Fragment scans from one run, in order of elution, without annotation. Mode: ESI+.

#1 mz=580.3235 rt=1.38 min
mz_values <- c(140.0646, 152.1076, 220.0279, 253.0971, 274.1339, 284.0169, 287.1029, 287.1196, 287.1430, 288.1341, 309.0679, 323.2255, 330.1624, 353.1227, 365.2186, 367.9932, 371.1579, 384.1987, 388.1048, 400.0570, 426.1696, 429.2159, 431.2743, 496.1626, 510.1707, 522.2690, 537.1505, 548.0732, 549.0891, 563.3063, 565.0756, 580.3240)
intensity_values <- c(2, 9, 3, 1, 3, 1, 3, 3, 1, 1, 4, 4, 6, 4, 2, 2, 1, 4, 2, 2, 1, 2, 1, 5, 2, 1, 2, 2, 1, 2, 2, 100)

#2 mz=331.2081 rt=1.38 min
mz_values <- c(57.0669, 77.0386, 84.0771, 91.0555, 96.0588, 110.0602, 126.0909, 130.0680, 131.0648, 132.0442, 132.0881, 142.0657, 144.0466, 155.0730, 156.0441, 168.0885, 170.0943, 171.0518, 175.1207, 186.1124, 191.0228, 196.0789, 198.0708, 203.0856, 219.1068, 225.0990, 227.0938, 234.0156, 236.0345, 243.8344, 256.0981, 257.0687, 265.0504, 283.1148, 315.2177, 331.2040)
intensity_values <- c(53, 28, 20, 100, 54, 34, 50, 22, 42, 32, 35, 39, 41, 77, 45, 27, 19, 31, 43, 45, 32, 35, 34, 20, 47, 63, 57, 47, 27, 23, 20, 37, 24, 82, 30, 76)

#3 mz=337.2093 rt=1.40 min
mz_values <- c(94.0636, 108.0411, 110.0694, 130.0685, 145.0733, 146.0654, 169.0784, 173.0603, 176.1064, 192.1337, 227.0776, 238.0822, 294.0682)
intensity_values <- c(100, 72, 18, 30, 71, 30, 18, 31, 41, 26, 4, 22, 8)

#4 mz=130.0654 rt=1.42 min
mz_values <- c(58.0669, 59.0730, 77.0396, 78.0421, 79.0518, 102.0450, 103.0559, 104.0566, 105.0337, 115.0514, 117.0586, 128.0502, 130.0668)
intensity_values <- c(6, 3, 36, 2, 2, 2, 25, 4, 2, 2, 3, 7, 100)

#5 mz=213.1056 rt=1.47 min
mz_values <- c(56.0232, 60.9825, 69.0309, 70.0364, 81.0157, 83.0174, 84.0500, 88.9962, 91.0291, 95.0291, 107.0399, 109.0435, 110.0564, 120.0503, 122.0624, 123.0189, 136.0312, 137.0368, 137.0758, 138.0414, 138.0747, 139.0510, 143.0288, 147.0568, 148.0388, 150.0428, 151.0496, 152.0609, 153.0676, 156.0216, 165.0687, 166.0718, 172.0033, 185.0395, 185.9349, 198.0420)
intensity_values <- c(16, 10, 5, 25, 7, 9, 5, 9, 8, 55, 11, 15, 18, 6, 7, 10, 8, 51, 39, 15, 9, 7, 30, 5, 13, 18, 22, 17, 5, 9, 100, 32, 7, 5, 5, 25)

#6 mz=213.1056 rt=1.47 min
mz_values <- c(54.0083, 55.0290, 56.0303, 60.9825, 66.0078, 66.9928, 77.0094, 78.0038, 80.0200, 81.0156, 83.0297, 91.0225, 92.0032, 95.0307, 107.0298, 108.0343, 108.0483, 109.0440, 121.0400, 122.0507, 123.0224, 123.0574, 135.0193, 136.0302, 137.0389, 138.0439, 149.0434, 150.0436, 151.0520)
intensity_values <- c(11, 11, 8, 14, 5, 6, 9, 5, 5, 72, 9, 5, 5, 25, 6, 7, 5, 29, 4, 11, 8, 7, 6, 7, 100, 7, 12, 5, 9)

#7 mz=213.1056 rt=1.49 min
mz_values <- c(66.9900, 95.0322, 110.1503, 122.0690, 137.0393, 137.0770, 138.0453, 143.0297, 152.0551, 165.0674, 198.0450, 200.0413)
intensity_values <- c(32, 32, 13, 8, 55, 66, 80, 15, 30, 100, 53, 41)

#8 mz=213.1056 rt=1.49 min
mz_values <- c(65.0094, 70.0367, 82.0377, 91.0241, 95.0278, 95.0592, 109.0448, 112.0473, 118.0309, 121.0401, 125.0224, 130.9799, 133.0271, 136.0400, 137.0386, 137.0681, 138.0346, 143.0337, 144.0328, 145.0379, 147.0577, 149.0349, 150.0431, 151.0569, 152.0568, 165.0668, 166.0759, 169.0497, 170.0628, 184.0621, 185.0301, 185.0789, 197.0766, 198.0452, 202.0338)
intensity_values <- c(7, 18, 9, 24, 28, 9, 21, 6, 24, 16, 22, 18, 9, 6, 93, 6, 18, 4, 8, 6, 29, 16, 15, 17, 15, 100, 9, 8, 11, 6, 9, 25, 6, 5, 12)

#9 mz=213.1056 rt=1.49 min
mz_values <- c(54.0075, 55.0132, 56.0237, 57.0398, 60.9826, 65.0094, 66.9866, 69.0267, 75.9215, 79.0238, 81.0160, 83.0183, 83.0286, 91.0056, 91.0201, 92.0165, 95.0284, 109.0124, 109.0478, 113.9967, 116.0252, 117.0276, 121.0397, 122.0497, 123.0568, 130.0360, 137.0361, 138.0399, 150.0459, 151.0490, 153.0506, 183.0531, 184.0589)
intensity_values <- c(30, 13, 12, 18, 4, 7, 11, 16, 5, 22, 100, 9, 5, 5, 14, 28, 21, 6, 31, 5, 6, 12, 9, 21, 5, 7, 63, 20, 9, 20, 21, 5, 13)

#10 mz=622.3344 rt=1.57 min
mz_values <- c(72.0809, 149.1069, 286.0614, 331.1627, 351.0782, 358.1690, 384.2060, 385.1962, 410.1740, 411.1143, 414.1346, 546.2989, 562.3036, 564.3011, 592.3195, 593.3391, 594.2004, 619.6494, 622.3380)
intensity_values <- c(4, 5, 4, 3, 2, 2, 2, 2, 2, 3, 2, 5, 2, 1, 4, 1, 6, 2, 100)

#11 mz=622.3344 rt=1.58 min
mz_values <- c(70.0680, 72.0870, 86.0955, 95.0631, 96.0451, 117.0705, 120.0798, 134.0950, 141.0650, 177.0994, 178.0831, 179.0893, 191.0802, 194.1198, 216.1342, 240.0612, 243.1164, 265.0926, 288.1341, 289.1397, 293.1806, 313.1299, 330.1563, 337.2191, 341.1984, 342.1758, 343.1747, 348.0910, 369.1876, 384.2017, 414.1592, 502.1265, 503.2661, 562.3060, 563.2904, 622.3275)
intensity_values <- c(19, 51, 10, 55, 37, 27, 19, 39, 11, 15, 24, 15, 36, 58, 26, 18, 16, 19, 64, 15, 29, 23, 31, 11, 100, 70, 25, 12, 10, 59, 17, 10, 18, 30, 11, 40)

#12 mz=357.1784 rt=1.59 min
mz_values <- c(114.0896, 117.0717, 141.1019, 152.9777, 211.0664, 215.0909, 217.1485, 233.1577, 275.1803, 282.1425, 297.1559, 298.1504, 298.1675, 327.1650, 339.1688, 357.1814)
intensity_values <- c(19, 3, 2, 1, 1, 1, 2, 2, 6, 1, 27, 4, 2, 2, 1, 100)

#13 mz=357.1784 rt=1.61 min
mz_values <- c(117.0737, 174.0582, 177.0649, 188.0678, 201.1396, 221.1172, 245.0907, 275.1839, 276.1752, 297.0427, 297.1524, 298.1621, 308.1432, 314.1894, 324.2552, 326.1471, 327.1696, 342.1861, 343.1177, 343.1753, 357.1752)
intensity_values <- c(3, 2, 3, 6, 1, 7, 2, 13, 4, 4, 28, 5, 4, 4, 2, 3, 3, 5, 4, 3, 100)

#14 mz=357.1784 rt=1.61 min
mz_values <- c(72.0787, 95.0842, 97.0637, 114.0928, 118.0754, 127.0934, 130.0649, 144.0795, 148.1081, 152.0944, 158.0598, 162.1000, 166.0640, 183.0511, 183.0960, 186.0901, 211.0805, 212.1646, 238.1038, 252.1087, 266.0366, 298.0965, 298.1500, 308.1376, 309.1396, 313.1380)
intensity_values <- c(40, 15, 27, 100, 40, 9, 6, 22, 15, 4, 43, 12, 29, 34, 25, 52, 12, 22, 15, 12, 40, 34, 13, 24, 19, 17)

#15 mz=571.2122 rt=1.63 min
mz_values <- c(184.0810, 311.1310, 344.1411, 350.0954, 407.6646, 432.2199, 459.2807, 481.2816, 487.1612, 515.2504, 527.4085, 537.1733, 542.2658, 566.3118, 571.2169)
intensity_values <- c(2, 2, 1, 1, 1, 2, 2, 3, 4, 1, 1, 1, 1, 1, 100)

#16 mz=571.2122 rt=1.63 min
mz_values <- c(100.0764, 101.0655, 107.9721, 116.0582, 184.9855, 194.0143, 216.1819, 240.0657, 243.1236, 245.0688, 247.1405, 254.0867, 331.1737, 343.0529, 354.1493, 363.0143, 363.0934, 369.2420, 372.1835, 390.1519, 390.1934, 407.1865, 409.1603, 410.1537, 418.1488, 420.1085, 484.1230, 484.2403, 514.1748, 569.0883, 571.2125)
intensity_values <- c(2, 1, 3, 1, 1, 1, 1, 1, 1, 1, 1, 1, 1, 1, 1, 1, 1, 1, 2, 1, 2, 1, 8, 1, 1, 1, 2, 5, 2, 1, 100)

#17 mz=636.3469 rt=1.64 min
mz_values <- c(86.0957, 117.0710, 140.0690, 152.1075, 196.1250, 286.0585, 357.1931, 398.2129, 399.2155, 559.2906, 576.3235, 577.3264, 578.7074, 636.3496)
intensity_values <- c(1, 1, 1, 1, 1, 1, 1, 1, 1, 1, 1, 1, 1, 100)

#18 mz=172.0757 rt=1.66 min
mz_values <- c(59.0256, 81.0214, 84.0560, 87.0206, 95.0297, 104.0216, 105.0102, 117.0450, 118.0451, 121.0667, 128.0226, 130.0396, 131.0464, 132.0172, 143.0424, 144.0573, 154.0364, 155.0440, 156.0527, 160.0461)
intensity_values <- c(4, 6, 4, 5, 7, 8, 6, 12, 6, 8, 20, 100, 10, 5, 9, 15, 58, 10, 6, 7)

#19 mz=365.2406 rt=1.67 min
mz_values <- c(148.0481, 176.9719, 179.0881, 283.2029, 305.1930, 306.1955, 307.1964)
intensity_values <- c(5, 6, 5, 7, 100, 26, 6)

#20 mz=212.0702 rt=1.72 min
mz_values <- c(50.0011, 81.0444, 95.0493, 107.0607, 108.0656, 112.0798, 115.0578, 123.0583, 129.0680, 129.1038, 132.0792, 135.0540, 136.0666, 137.0694, 144.0749, 156.0817, 158.0834, 166.0943, 168.0778, 171.0927, 173.0398, 185.1025, 187.0853, 195.0493, 196.1232, 198.0557, 199.0862, 200.0859, 212.0718)
intensity_values <- c(3, 4, 3, 7, 7, 2, 2, 3, 3, 4, 10, 13, 1, 20, 2, 2, 8, 3, 4, 3, 2, 6, 2, 4, 2, 2, 2, 7, 100)

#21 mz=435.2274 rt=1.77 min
mz_values <- c(57.0353, 72.0821, 81.0466, 91.0558, 95.0623, 107.0523, 133.0662, 147.0457, 160.0565, 161.0587, 161.0974, 174.1322, 187.0963, 189.0916, 190.0991, 191.0967, 199.0629, 201.1373, 213.1388, 228.1023, 259.0841, 278.1205, 283.1088, 389.2156)
intensity_values <- c(100, 12, 5, 14, 7, 5, 19, 33, 8, 20, 22, 8, 7, 15, 4, 5, 4, 14, 4, 6, 4, 6, 7, 8)

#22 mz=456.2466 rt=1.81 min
mz_values <- c(319.1995, 320.2018, 337.0615, 355.1742, 394.2420, 438.2329, 439.1292, 439.2386, 456.2474)
intensity_values <- c(20, 7, 1, 2, 1, 7, 1, 3, 100)

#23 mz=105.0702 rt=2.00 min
mz_values <- c(51.0184, 54.0315, 77.0338, 78.0363, 79.0498, 103.0483)
intensity_values <- c(11, 6, 100, 21, 48, 17)

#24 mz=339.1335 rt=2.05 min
mz_values <- c(119.0829, 132.0445, 133.0424, 134.0534, 144.0409, 150.0526, 151.0568, 164.1667, 172.0722, 184.0748, 185.0753, 190.0823, 191.0827, 202.0870, 203.0952, 206.1568, 227.1684, 238.1638, 240.1937, 272.0437, 297.0456, 297.1886, 300.0688, 310.2306, 312.0932, 314.1092, 322.1378, 339.1338)
intensity_values <- c(5, 2, 1, 1, 4, 10, 4, 1, 2, 11, 1, 10, 5, 1, 1, 3, 1, 2, 1, 3, 1, 1, 3, 1, 2, 2, 2, 100)

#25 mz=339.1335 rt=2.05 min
mz_values <- c(57.0676, 82.0679, 130.0651, 132.0438, 132.0793, 146.0993, 150.0547, 151.0590, 156.0785, 158.0959, 162.0508, 167.0717, 184.0766, 185.0850, 190.0836, 202.0846, 203.0906, 218.1075, 268.0914, 268.1316, 272.0015, 295.1658, 303.1044, 321.1336)
intensity_values <- c(15, 14, 14, 43, 5, 7, 15, 5, 13, 17, 5, 5, 100, 17, 6, 30, 18, 6, 6, 4, 8, 7, 16, 12)

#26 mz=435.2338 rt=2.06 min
mz_values <- c(128.1114, 217.1119, 226.0985, 263.0838, 276.9201, 278.1315, 333.1369, 345.9394, 351.1576, 356.1741, 390.0670, 391.1909, 395.1861, 412.1109, 417.2144, 418.8899, 419.1667, 420.0228, 420.3283, 421.1313, 435.2332)
intensity_values <- c(3, 2, 3, 4, 2, 3, 3, 1, 5, 3, 4, 3, 3, 4, 3, 2, 4, 3, 3, 1, 100)

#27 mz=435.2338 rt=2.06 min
mz_values <- c(60.0633, 60.0824, 106.0619, 160.0325, 188.0740, 204.1577, 206.0778, 215.1154, 217.1271, 231.1164, 236.1228, 237.0955, 239.1091, 271.1408, 272.1381, 275.0723, 299.1231, 304.1203, 307.1054, 319.1712, 333.1458, 341.1902, 358.1813, 371.2357, 375.1708, 376.2564, 389.1050, 389.1983, 393.2174, 393.2516, 407.1967, 408.1117, 411.0786, 417.1795, 419.1377, 435.2328)
intensity_values <- c(5, 2, 7, 8, 8, 8, 5, 7, 4, 4, 8, 3, 10, 7, 4, 4, 3, 6, 4, 7, 5, 6, 4, 2, 6, 3, 2, 7, 2, 2, 2, 4, 6, 2, 2, 100)

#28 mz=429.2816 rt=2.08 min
mz_values <- c(73.0467, 85.0242, 131.0829, 243.1497, 244.0329, 247.0863, 279.1040, 280.1365, 293.0845, 294.1089, 294.1557, 306.1455, 311.1005, 318.1855, 326.9640, 327.1633, 340.0547, 359.1351, 376.2498, 382.0421, 387.2302, 388.8761, 412.7072, 413.1533, 413.2133, 415.0286, 415.2629, 429.2823)
intensity_values <- c(13, 3, 2, 2, 2, 2, 1, 1, 2, 3, 1, 2, 5, 3, 2, 1, 1, 2, 1, 3, 3, 1, 1, 2, 1, 2, 2, 100)

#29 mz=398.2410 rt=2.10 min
mz_values <- c(55.0508, 83.0869, 91.0518, 93.0745, 133.0985, 135.1163, 144.0785, 161.0965, 173.1319, 179.0096, 184.0729, 187.0820, 207.0812, 234.0547, 312.0501, 336.2520, 364.1498, 383.2140, 398.2354)
intensity_values <- c(13, 3, 7, 12, 18, 6, 10, 5, 6, 4, 16, 8, 5, 2, 14, 5, 6, 11, 100)

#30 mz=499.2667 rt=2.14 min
mz_values <- c(182.0201, 199.1431, 209.0685, 216.0998, 268.1998, 269.1295, 272.6979, 357.1492, 360.2134, 396.9982, 481.1700, 483.1647, 483.3405, 499.2655)
intensity_values <- c(1, 1, 6, 3, 2, 3, 3, 2, 2, 2, 1, 2, 1, 100)

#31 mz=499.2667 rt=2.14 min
mz_values <- c(59.0471, 149.1193, 153.8340, 162.0331, 164.8534, 170.0576, 209.0661, 252.1171, 252.1394, 253.1225, 269.1200, 270.1253, 271.0614, 271.1420, 277.1138, 306.0826, 343.1202, 351.1558, 381.1213, 398.9537, 402.1751, 410.1702, 441.2111, 442.1988, 443.1941, 450.0878, 456.1886, 459.1536, 463.1533, 467.2604, 473.7730, 481.1595, 483.1630, 483.2085, 485.2491, 499.2685)
intensity_values <- c(4, 5, 3, 4, 2, 3, 13, 4, 4, 2, 7, 3, 4, 5, 3, 3, 5, 3, 2, 5, 2, 3, 3, 2, 6, 3, 3, 3, 3, 2, 8, 5, 2, 2, 2, 100)

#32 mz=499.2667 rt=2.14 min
mz_values <- c(58.9623, 68.0561, 98.0578, 108.0431, 125.0937, 127.0881, 143.0430, 144.0417, 158.0712, 194.1152, 209.0676, 211.0749, 211.1278, 218.0824, 228.0797, 232.1483, 237.0971, 244.0895, 246.0872, 252.1144, 253.1308, 259.1190, 260.0980, 265.1630, 269.1190, 269.1401, 292.1380, 297.1312, 302.0924, 309.1395, 347.2029, 390.1378, 422.1264, 442.1848, 486.1647, 499.2684)
intensity_values <- c(6, 6, 19, 7, 11, 12, 7, 7, 7, 9, 100, 8, 8, 14, 8, 5, 8, 7, 7, 6, 7, 7, 6, 6, 12, 7, 8, 11, 7, 14, 5, 7, 9, 10, 8, 5)

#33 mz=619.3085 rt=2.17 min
mz_values <- c(183.0248, 246.1079, 322.1252, 339.0786, 351.1236, 409.1382, 477.3500, 499.3523, 529.2272, 616.4583, 619.3085)
intensity_values <- c(1, 1, 1, 1, 1, 1, 1, 2, 1, 1, 100)

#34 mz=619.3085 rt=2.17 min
mz_values <- c(99.0760, 107.0138, 109.0987, 142.9352, 195.0618, 309.1199, 309.1504, 346.0995, 353.1597, 359.1510, 373.1968, 486.9853, 487.2218, 499.3596, 500.3614, 501.3737, 515.3757, 539.3444, 540.3651, 619.3063)
intensity_values <- c(1, 1, 4, 15, 2, 1, 2, 2, 2, 3, 3, 3, 1, 23, 2, 2, 2, 3, 1, 100)

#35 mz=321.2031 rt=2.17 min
mz_values <- c(69.0326, 179.1759, 191.0809, 203.1190, 261.2063, 268.1013, 281.1997, 283.2055, 292.0015, 295.1410, 305.0832, 321.2033)
intensity_values <- c(2, 2, 4, 4, 4, 3, 5, 2, 3, 2, 5, 100)

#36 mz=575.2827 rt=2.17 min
mz_values <- c(160.0362, 246.1625, 391.1832, 403.1902, 420.1685, 427.0232, 440.2008, 442.2209, 447.7926, 459.1327, 530.0067, 541.2095, 541.8708, 542.1369, 561.3472, 575.2802)
intensity_values <- c(2, 6, 3, 14, 1, 1, 5, 3, 2, 3, 5, 4, 3, 5, 2, 100)

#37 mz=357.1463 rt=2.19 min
mz_values <- c(123.0639, 138.1233, 181.1019, 185.0287, 186.0917, 198.1336, 201.1432, 211.0868, 215.0985, 219.0927, 256.0797, 267.0862, 272.1150, 338.0482)
intensity_values <- c(34, 47, 53, 100, 67, 5, 27, 29, 25, 39, 35, 31, 20, 67)

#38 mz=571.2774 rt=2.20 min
mz_values <- c(149.0721, 211.9910, 287.1529, 294.9335, 299.1553, 319.1939, 326.1020, 339.1873, 396.2605, 402.2437, 419.1743, 433.3575, 434.1635, 434.2505, 435.2743, 524.2289, 539.1324, 553.2648, 553.2976, 554.2891, 556.4053, 559.1268, 571.2794)
intensity_values <- c(2, 1, 1, 3, 3, 1, 1, 3, 4, 2, 5, 2, 4, 1, 1, 1, 4, 9, 3, 2, 2, 1, 100)

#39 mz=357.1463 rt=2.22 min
mz_values <- c(84.0791, 106.0748, 121.0244, 131.0851, 147.0443, 193.1629, 201.1437, 228.9886, 238.2103, 273.1432, 312.1089, 315.1871, 339.2406, 357.1461)
intensity_values <- c(5, 2, 6, 1, 1, 2, 1, 2, 1, 2, 2, 1, 1, 100)

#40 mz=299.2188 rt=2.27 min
mz_values <- c(103.0560, 179.1534, 228.1368, 250.9822, 271.1411, 284.0463)
intensity_values <- c(56, 37, 56, 40, 10, 100)

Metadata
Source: Antarctic bacteria
Acquired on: Agilent QTOF
This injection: treatment: untreated control; medium: YES
Data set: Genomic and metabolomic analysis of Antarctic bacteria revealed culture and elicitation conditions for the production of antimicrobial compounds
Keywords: Metabolome, Antarctic, Bacteria
MassIVE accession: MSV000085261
